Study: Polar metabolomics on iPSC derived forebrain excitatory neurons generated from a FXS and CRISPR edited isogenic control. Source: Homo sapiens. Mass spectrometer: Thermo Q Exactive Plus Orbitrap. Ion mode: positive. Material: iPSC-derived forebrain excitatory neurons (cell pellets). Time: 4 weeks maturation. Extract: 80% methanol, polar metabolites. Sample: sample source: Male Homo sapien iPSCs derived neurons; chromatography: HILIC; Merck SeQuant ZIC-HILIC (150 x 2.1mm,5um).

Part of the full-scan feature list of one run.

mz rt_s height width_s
242.079 520 8.6e4 16
142.948 520 5.4e4 12
101.060 520 4.5e4 22
123.092 520 4.1e4 14
344.066 520 3.3e4 12
185.128 520 3.3e4 12
75.056 520 2.8e4 7
139.123 522 4.1e5 48
157.074 522 2.8e5 23
445.165 522 2.5e5 37
112.051 522 1.1e5 17
141.051 522 9.2e4 42
405.199 522 5.5e4 22
148.133 522 4.2e4 16
150.014 523 3.5e5 4
352.054 523 1.4e5 13
361.183 523 1.1e5 14
180.062 523 8.5e4 19
104.074 523 5.8e4 9
167.081 523 5.8e4 22
110.075 523 5.4e4 12
179.049 523 5.0e4 10
192.138 523 3.9e4 20
231.134 523 3.5e4 16
134.118 523 3.2e4 13
156.082 525 1.6e5 14
118.082 525 8.7e4 17
156.066 525 7.4e4 23
152.071 525 7.0e4 26
233.124 525 6.2e4 9
257.148 525 4.7e4 25
269.211 525 4.7e4 14
315.158 525 4.5e4 10
290.066 525 3.3e4 10
105.068 525 3.0e4 9
76.040 526 5.0e5 6
112.087 526 4.2e5 45
192.024 526 2.9e5 9
98.072 526 2.4e5 30
180.032 526 1.7e5 16
317.083 526 1.2e5 9
275.072 526 8.9e4 7
154.098 526 7.8e4 23
89.071 526 7.5e4 42
141.066 526 7.1e4 23
99.092 526 6.3e4 19
132.089 526 5.4e4 22
170.081 526 5.3e4 23
244.098 526 5.1e4 16
214.006 526 4.7e4 10
140.986 526 3.7e4 10
171.138 526 3.5e4 12
279.093 526 3.3e4 12
168.065 526 3.1e4 9
81.045 527 2.4e5 246
111.069 527 1.4e5 13
212.105 527 9.2e4 17
227.034 527 8.2e4 11
139.050 527 8.2e4 14
291.050 527 8.0e4 9
198.080 527 7.3e4 9
339.065 527 6.0e4 6
212.128 527 6.0e4 26
214.012 527 5.8e4 11
203.114 527 5.0e4 9
163.098 527 4.9e4 14
93.045 529 4.1e5 14
157.074 529 3.8e5 10
148.054 529 1.9e5 7
170.042 529 1.3e5 7
417.049 529 1.2e5 9
333.060 529 1.1e5 10
367.060 529 8.7e4 7
118.082 529 7.8e4 27
226.037 529 7.1e4 7
383.037 529 6.2e4 7
206.066 529 6.2e4 10
138.055 529 5.6e4 22
101.035 529 5.1e4 7
346.047 529 3.8e4 10
238.045 530 4.0e5 10
328.111 530 1.8e5 9
361.055 530 1.4e5 9
131.034 530 1.3e5 11
395.054 530 1.2e5 9
411.033 530 1.2e5 9
212.084 530 1.2e5 12
260.027 530 1.0e5 9
82.053 530 9.6e4 19
245.113 530 8.6e4 10
373.072 530 8.6e4 6
110.068 530 8.1e4 16
389.050 530 8.0e4 11
244.165 530 6.9e4 10
195.003 530 6.0e4 9
261.121 530 5.9e4 10
156.096 530 4.3e4 14
171.076 532 4.4e5 14
306.129 532 3.8e5 10
70.066 532 2.8e5 50
345.077 532 1.9e5 9
149.057 532 1.9e5 10
329.149 532 1.7e5 7
214.083 532 1.6e5 22
85.029 532 1.3e5 13
159.076 532 1.3e5 4
208.064 532 1.1e5 6
175.119 532 9.5e4 9
145.097 532 9.2e4 36
266.123 532 8.4e4 10
250.093 533 3.9e5 19
264.047 533 1.6e5 16
156.085 533 1.5e5 16
198.053 533 1.0e5 10
96.045 533 8.8e4 89
158.045 535 4.7e5 13
403.085 535 3.3e5 10
184.097 535 2.9e5 6
298.097 535 2.7e5 9
421.111 535 1.7e5 9
176.103 535 1.6e5 13
222.116 535 1.5e5 14
179.154 535 1.4e5 49
284.032 536 1.8e5 20
159.076 537 2.0e5 13
146.982 537 1.9e5 17
564.157 537 1.3e5 9
71.073 537 1.0e5 19
184.152 539 4.7e5 20
378.124 539 3.5e5 14
582.210 539 2.2e5 16
393.094 539 2.0e5 10
115.087 539 1.6e5 9
484.628 539 1.3e5 10
142.086 539 1.1e5 23
166.026 540 2.6e5 16
263.054 540 2.1e5 14
395.099 540 1.3e5 9
140.011 542 2.3e5 17
469.657 542 2.1e5 9
480.652 542 1.9e5 13
182.866 542 1.3e5 16
91.784 542 1.1e5 13
97.160 542 7.1e4 13
307.575 542 6.9e4 13
182.085 543 2.2e5 10
405.096 543 1.2e5 10
74.024 543 1.2e5 16
477.646 543 1.1e5 14
101.108 543 9.1e4 23
158.986 543 8.7e4 82
263.050 544 1.9e5 9
308.579 544 1.6e5 13
572.188 546 5.0e5 13
294.579 546 3.5e5 16
386.112 546 3.5e5 13
184.039 546 2.4e5 13
449.088 546 2.1e5 19
286.591 546 1.8e5 13
305.570 546 1.4e5 16
71.073 546 1.2e5 20
139.988 546 8.7e4 22
184.107 547 2.4e5 19
397.103 547 1.6e5 7
297.588 547 1.3e5 7
80.973 547 1.0e5 16
339.080 547 8.0e4 9
592.162 549 1.2e5 13
184.104 549 1.1e5 16
157.988 549 8.0e4 32
184.087 550 5.1e5 21
184.101 550 3.5e5 14
228.037 550 2.0e5 10
265.079 550 1.3e5 16
105.045 550 6.7e4 142
417.142 552 2.8e5 16
91.029 552 1.6e5 36
115.050 552 5.5e4 7
213.094 553 7.0e4 91
169.133 553 6.5e4 16
283.122 553 5.3e4 35
296.097 555 4.8e5 13
428.036 555 2.0e5 13
428.275 555 9.0e4 33
473.138 555 7.6e4 19
400.244 555 6.9e4 35
310.113 555 4.9e4 9
489.114 556 4.7e5 12
139.018 556 4.7e5 33
209.033 556 8.5e4 14
138.066 556 6.6e4 29
253.023 556 5.7e4 29
395.109 557 4.5e5 10
75.100 557 2.9e5 38
423.079 557 2.7e5 7
608.089 557 2.7e5 13
204.087 557 2.6e5 13
417.091 557 2.4e5 14
278.087 557 2.0e5 12
245.113 557 1.8e5 12
90.055 557 1.2e5 19
194.033 557 1.1e5 7
315.143 557 7.4e4 6
260.076 557 7.2e4 12
399.080 557 6.7e4 7
511.096 557 6.4e4 12
264.054 557 6.4e4 10
340.028 557 6.1e4 9
275.039 557 6.0e4 10
291.016 557 5.9e4 12
215.094 557 5.7e4 40
131.053 557 4.5e4 13
318.079 557 4.2e4 10
234.025 559 2.8e5 14
237.996 559 1.8e5 13
138.055 559 1.7e5 16
445.061 559 1.6e5 10
213.040 559 1.1e5 10
439.073 559 1.1e5 13
290.020 559 9.0e4 12
343.164 559 8.3e4 6
630.070 559 7.9e4 14
405.009 559 7.0e4 14
104.103 559 5.4e4 7
423.182 559 4.5e4 19
171.076 559 4.0e4 30
136.048 560 2.5e5 16
112.051 560 1.5e5 17
118.091 560 6.6e4 12
138.103 560 5.3e4 32
325.154 560 5.0e4 20
105.070 560 4.6e4 6
227.125 562 3.4e5 12
115.063 562 1.0e5 14
118.082 562 7.5e4 23
182.092 562 5.3e4 19
324.059 562 5.2e4 9
115.964 562 4.4e4 20
339.264 562 4.3e4 32
160.097 562 4.0e4 45
135.076 562 3.9e4 42
156.070 563 7.7e4 12
120.091 563 6.0e4 42
164.930 563 4.7e4 9
146.118 563 3.8e4 20
139.018 565 5.0e5 22
268.029 565 5.2e4 10
211.029 565 4.4e4 22
156.981 565 4.1e4 16
105.074 565 3.6e4 26
95.086 565 3.5e4 6
128.954 566 2.0e5 13
158.081 566 9.3e4 53
137.984 566 6.7e4 12
156.042 566 6.0e4 19
144.927 566 4.9e4 13
213.123 566 3.8e4 97
157.028 566 3.5e4 19
134.118 566 3.4e4 28
445.165 568 3.5e5 10
97.992 568 3.1e5 48
178.059 568 2.5e5 13
164.067 568 2.3e5 45
203.223 568 1.1e5 29
576.193 568 6.7e4 7
146.165 568 5.0e4 23
152.022 568 4.6e4 10
96.958 568 4.5e4 6
191.066 568 3.8e4 12
252.144 568 3.8e4 35
128.082 568 3.6e4 32
129.139 568 3.2e4 12
365.105 569 1.3e5 15
461.138 569 5.0e4 10
122.006 569 4.3e4 12
120.056 569 3.5e4 22
168.964 569 3.0e4 12
112.112 569 3.0e4 15
251.989 569 2.5e4 6
231.097 570 1.8e5 17
156.991 570 1.8e5 35
239.014 570 1.5e5 9
82.014 570 6.8e4 26
89.108 570 4.9e4 16
111.069 570 4.8e4 28
218.150 570 3.6e4 7
149.082 570 3.4e4 9
209.128 570 2.9e4 19
184.108 570 2.8e4 9
95.061 572 5.0e5 38
347.074 572 1.8e5 9
125.038 572 1.1e5 99
369.056 572 7.9e4 6
312.177 572 7.0e4 10
262.151 572 5.4e4 7
207.972 572 5.1e4 6
345.090 572 4.8e4 12
204.134 572 4.6e4 12
124.938 572 4.5e4 7
232.108 572 3.3e4 7
159.100 572 2.6e4 13
185.990 573 2.9e5 9
120.102 573 1.9e5 26
157.074 573 1.6e5 28
221.186 573 1.2e5 25
205.022 573 1.0e5 9
250.093 573 8.1e4 12
118.091 573 7.0e4 70
221.000 573 6.6e4 12
446.033 573 5.6e4 6
124.043 573 5.5e4 12
262.026 573 5.2e4 10
241.985 573 4.6e4 7
106.053 573 3.8e4 128
189.123 573 3.5e4 25
232.040 573 3.1e4 10
166.134 573 2.0e4 16
83.061 575 4.3e5 93
327.009 575 2.1e5 10
277.139 575 1.5e5 12
325.092 575 1.5e5 7
232.140 575 1.2e5 7
182.085 575 9.1e4 10
198.088 575 8.7e4 38
468.029 575 7.9e4 6
364.994 575 6.2e4 6
168.077 575 6.1e4 35
198.080 575 5.4e4 40
348.991 575 5.2e4 6
171.088 575 4.7e4 19
603.030 575 4.6e4 9
202.108 575 3.5e4 29
187.108 575 3.2e4 27
119.092 575 2.4e4 12
305.027 576 4.3e5 12
184.065 576 2.1e5 23
120.966 576 1.4e5 19
446.046 576 1.4e5 9
343.012 576 1.0e5 9
104.103 576 9.9e4 13
565.083 576 8.4e4 6
220.003 576 6.9e4 10
466.020 576 6.5e4 12
292.114 576 4.0e4 13
488.003 576 3.8e4 6
402.991 576 3.8e4 9
82.053 576 3.6e4 30
167.118 576 3.3e4 13
88.087 576 3.1e4 10
127.123 576 2.8e4 32
161.993 576 2.8e4 16
214.082 578 3.4e5 12
424.064 578 2.2e5 10
205.035 578 9.9e4 9
332.108 578 9.3e4 19
353.114 578 8.3e4 9
222.112 578 5.5e4 90
141.066 578 4.4e4 62
375.926 578 4.0e4 12
201.160 578 3.3e4 33
108.081 578 2.6e4 22
147.076 579 4.8e5 48
284.197 579 8.4e4 29
184.100 579 5.1e4 6
444.960 579 5.0e4 7
227.102 579 4.5e4 38
235.092 579 3.6e4 17
500.968 579 3.5e4 9
131.082 579 3.4e4 59
137.082 579 3.3e4 17
121.084 579 3.0e4 14
203.184 579 2.6e4 17
184.048 581 8.1e4 9
299.970 581 7.5e4 7
589.029 581 6.7e4 9
118.083 581 6.4e4 26
401.918 581 3.4e4 30
221.075 581 3.1e4 17
118.074 581 2.7e4 9
118.099 581 2.7e4 10
734.569 581 2.3e4 9
114.092 582 4.7e5 26
296.097 582 1.7e5 17
545.987 582 1.2e5 10
308.091 582 9.7e4 35
422.978 582 9.4e4 12
567.969 582 7.3e4 9
104.096 582 6.2e4 9
457.926 582 6.0e4 16
206.066 582 5.7e4 26
107.061 582 5.0e4 99
278.087 582 3.6e4 14
72.081 584 4.0e5 10
70.066 584 2.4e5 10
502.944 584 2.0e5 12
379.936 584 1.4e5 14
524.926 584 9.5e4 12
118.082 584 7.1e4 38
134.071 584 4.0e4 33
276.155 584 3.9e4 9
